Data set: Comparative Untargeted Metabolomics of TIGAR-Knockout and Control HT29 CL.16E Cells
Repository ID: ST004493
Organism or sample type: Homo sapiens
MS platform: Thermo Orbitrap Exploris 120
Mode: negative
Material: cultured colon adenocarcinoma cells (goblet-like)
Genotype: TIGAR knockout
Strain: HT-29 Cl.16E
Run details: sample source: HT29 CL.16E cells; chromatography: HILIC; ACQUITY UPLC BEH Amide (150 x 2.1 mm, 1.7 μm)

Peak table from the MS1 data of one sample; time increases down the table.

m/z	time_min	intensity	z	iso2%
566.123	6.00	5.4e5	-	-
143.046	6.00	5.0e5	-	-
883.023	6.00	4.9e5	1	-
529.954	6.01	4.2e6	1	-
202.079	6.01	2.8e6	1	-
709.122	6.01	2.6e6	1	10
284.978	6.01	2.5e6	2	-
507.993	6.01	1.9e6	-	-
834.034	6.01	1.3e6	2	-
597.511	6.01	9.6e5	-	-
581.044	6.01	6.6e5	2	-
588.526	6.01	6.0e5	2	-
586.527	6.01	5.0e5	2	-
571.966	6.01	1.3e6	-	-
562.906	6.01	1.0e6	-	-
203.087	6.01	8.8e5	-	-
529.458	6.01	7.0e5	-	-
573.963	6.01	9.7e5	-	-
90.971	6.01	8.0e5	-	-
586.941	6.01	4.7e5	-	-
572.960	6.02	8.4e5	-	-
285.977	6.02	5.3e5	-	-
1034.953	6.02	5.3e5	-	-
570.964	6.02	5.4e6	-	-
183.967	6.02	1.5e6	1	-
781.456	6.02	8.3e5	2	-
647.917	6.02	7.0e5	-	-
547.965	6.02	6.5e5	-	-
561.946	6.02	6.1e5	-	-
312.464	6.03	9.4e5	2	-
535.946	6.03	1.1e6	-	-
558.911	6.03	6.2e5	-	-
524.962	6.03	6.1e5	-	-
577.447	6.03	6.0e5	1	-
538.949	6.03	5.0e5	2	-
543.935	6.04	2.0e6	-	-
549.940	6.04	1.9e6	1	12
527.969	6.04	1.8e6	-	-
641.912	6.04	5.8e5	-	-
576.946	6.05	1.3e6	1	-
